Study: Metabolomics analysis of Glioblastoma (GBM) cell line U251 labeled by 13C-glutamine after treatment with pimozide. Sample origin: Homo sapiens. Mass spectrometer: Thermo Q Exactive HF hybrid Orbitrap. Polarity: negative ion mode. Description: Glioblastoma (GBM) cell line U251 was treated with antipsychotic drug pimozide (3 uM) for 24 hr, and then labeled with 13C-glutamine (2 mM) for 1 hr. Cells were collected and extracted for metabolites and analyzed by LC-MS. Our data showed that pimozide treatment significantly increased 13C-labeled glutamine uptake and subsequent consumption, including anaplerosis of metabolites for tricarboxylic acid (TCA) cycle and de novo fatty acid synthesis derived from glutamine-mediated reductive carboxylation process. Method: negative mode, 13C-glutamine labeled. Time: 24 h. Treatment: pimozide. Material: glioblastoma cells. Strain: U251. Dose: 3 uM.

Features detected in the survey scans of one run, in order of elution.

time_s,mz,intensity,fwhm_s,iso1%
62,134.047,1.3e6,1,-
62,126.881,1.2e6,1,-
62,88.040,9.2e5,1,-
62,170.871,8.8e5,1,-
62,172.868,6.7e5,1,-
62,128.878,6.6e5,1,-
62,156.028,4.3e5,1,-
62,127.001,3.0e5,1,-
62,180.973,2.9e5,1,-
62,128.959,2.6e5,1,-
62,306.918,2.5e5,1,-
62,180.900,2.4e5,1,-
62,207.033,2.3e5,4,-
62,189.013,2.2e5,1,-
62,277.102,2.2e5,1,-
62,470.765,2.1e5,1,-
62,108.012,2.0e5,1,-
62,118.969,2.0e5,1,-
62,232.897,2.0e5,1,-
62,138.921,2.0e5,1,-
62,159.845,1.9e5,2,-
62,261.108,1.9e5,1,-
62,145.999,1.8e5,1,-
62,344.820,1.7e6,1,-
62,230.899,1.6e6,1,-
62,222.868,1.5e6,1,-
62,170.944,1.4e6,1,-
62,296.801,1.4e6,1,-
62,118.931,1.3e6,1,-
62,296.890,1.3e6,1,-
62,290.855,1.2e6,1,-
62,129.976,1.1e6,1,-
62,348.814,1.0e6,1,-
62,282.823,1.0e6,1,-
62,304.832,9.8e5,1,-
62,302.835,9.2e5,1,-
62,238.931,8.9e5,1,-
62,298.887,8.6e5,1,-
62,236.845,8.3e5,1,-
62,234.848,8.1e5,1,-
62,172.023,7.7e5,1,-
62,356.845,7.5e5,1,-
62,354.848,7.4e5,1,-
62,464.731,6.8e5,1,-
62,164.957,6.3e5,1,-
62,362.790,6.3e5,1,-
62,116.972,6.1e5,1,-
62,212.021,5.9e5,1,-
62,414.805,5.7e5,1,-
62,323.146,5.6e5,1,-
62,468.676,5.5e5,1,-
62,120.928,5.0e5,1,-
62,172.941,4.8e5,1,-
62,422.746,4.4e5,1,-
62,333.983,4.4e5,1,-
62,472.762,4.4e5,1,-
62,222.049,4.4e5,1,-
62,526.638,4.3e5,1,-
62,364.788,4.3e5,1,-
62,568.622,4.2e5,1,-
62,191.995,3.9e5,1,-
62,580.648,3.8e5,1,-
62,584.598,3.8e5,1,-
62,412.807,3.7e5,1,-
62,538.662,3.6e5,1,-
62,298.798,3.6e5,1,-
62,276.024,3.5e5,1,-
62,306.829,3.5e5,1,-
62,416.801,3.5e5,1,-
62,244.876,3.4e5,1,-
62,418.751,3.4e5,1,-
62,164.909,3.3e5,1,-
62,312.864,3.3e5,1,-
62,530.721,3.3e5,1,-
62,310.777,3.2e5,1,-
62,474.759,3.1e5,1,-
62,246.874,2.8e5,1,-
62,578.651,2.7e5,1,-
62,532.718,2.7e5,1,-
62,430.778,2.7e5,0,-
62,594.624,2.5e5,1,-
62,488.736,2.5e5,1,-
62,596.620,2.5e5,1,-
62,364.877,2.4e5,0,-
62,516.651,2.3e5,1,-
62,370.822,2.2e5,1,-
62,372.819,2.2e5,1,-
62,140.918,2.2e5,1,-
62,312.774,2.1e5,1,-
62,314.861,1.9e5,0,-
62,213.049,1.9e5,1,-
62,476.710,1.8e5,1,-
62,394.747,1.6e6,1,-
62,235.056,1.5e6,1,-
62,452.705,1.3e6,1,-
62,404.775,1.2e6,1,-
62,352.762,1.2e6,1,-
62,454.702,1.0e6,1,-
62,330.142,9.6e5,1,-
62,392.750,9.3e5,1,-
62,410.718,9.0e5,1,-
62,462.733,8.4e5,1,-
62,234.868,8.1e5,2,-
62,354.759,7.8e5,1,-
62,350.765,7.4e5,1,-
62,402.778,7.3e5,1,-
62,340.782,7.1e5,1,-
62,406.773,7.0e5,1,-
62,470.674,6.9e5,1,-
62,450.708,6.2e5,1,-
62,456.699,6.0e5,1,-
62,398.740,5.6e5,1,-
62,360.793,5.5e5,1,-
62,420.748,5.0e5,1,-
62,522.688,5.0e5,1,-
62,520.692,5.0e5,1,-
62,480.704,4.9e5,1,-
62,528.633,4.8e5,1,-
62,408.722,4.6e5,1,-
62,460.736,4.5e5,1,-
62,586.593,4.4e5,1,-
62,572.615,4.2e5,1,-
62,508.666,4.2e5,1,-
62,588.590,4.0e5,1,-
62,393.939,3.9e5,1,-
62,391.941,3.8e5,1,-
62,478.707,3.7e5,1,-
62,536.667,3.5e5,1,-
62,352.783,3.4e5,1,-
62,335.979,3.3e5,1,-
62,356.756,3.2e5,1,-
62,466.682,3.0e5,1,-
62,240.928,2.9e5,1,-
62,358.840,2.9e5,1,-
62,126.003,2.8e5,2,-
62,408.770,2.8e5,1,-
62,268.103,2.8e5,1,-
62,397.887,2.7e5,2,-
62,245.075,2.7e5,1,-
62,451.898,2.7e5,1,-
62,519.794,2.7e5,1,-
62,308.781,2.6e5,1,-
62,796.422,2.6e5,1,-
63,298.114,1.5e6,1,-
63,396.744,1.2e6,1,-
63,291.119,1.2e6,1,-
63,161.994,9.2e5,1,-
63,259.091,8.4e5,1,-
63,512.660,7.5e5,1,-
63,510.663,6.4e5,1,-
63,570.620,5.5e5,1,-
63,146.966,5.2e5,1,-
63,514.656,5.0e5,1,-
63,163.991,3.5e5,1,-
63,414.714,3.3e5,1,-
63,530.630,3.3e5,1,-
63,350.786,3.2e5,2,-
63,301.956,3.1e5,1,-
63,349.885,3.0e5,1,-
63,76.914,3.0e5,2,-
63,244.897,2.9e5,1,-
63,350.809,2.7e5,1,-
63,617.742,1.8e5,2,-
63,412.715,6.4e5,1,-
63,236.866,5.1e5,1,-
63,222.915,4.1e5,1,-
63,292.826,4.0e5,2,-
63,90.994,3.9e5,1,-
63,810.396,3.7e5,1,-
63,620.547,3.6e5,1,-
63,238.842,3.4e5,1,-
63,472.673,3.3e5,1,-
63,814.391,2.9e5,1,-
63,224.819,1.4e6,2,-
63,168.858,1.2e6,3,-
63,383.907,1.2e6,4,-
63,233.968,1.0e6,2,-
63,381.913,7.7e5,2,-
63,291.926,6.4e5,2,-
63,293.924,5.9e5,1,-
63,557.786,5.4e5,2,-
63,298.752,4.4e5,2,-
63,351.882,4.0e5,1,-
63,476.621,4.0e5,1,-
63,445.859,4.0e5,2,-
63,294.824,3.5e5,2,-
63,556.597,3.4e5,1,-
63,463.845,3.0e5,1,-
63,406.683,2.8e5,1,-
63,532.582,2.8e5,1,-
63,354.780,2.7e5,1,-
63,191.985,1.7e5,2,-
63,525.758,1.7e5,1,-
63,560.591,1.7e6,1,-
63,460.647,1.5e6,2,-
63,518.606,1.4e6,1,-
63,340.736,1.4e6,2,-
63,578.561,1.2e6,2,-
63,558.594,1.1e6,2,-
63,516.609,1.1e6,1,-
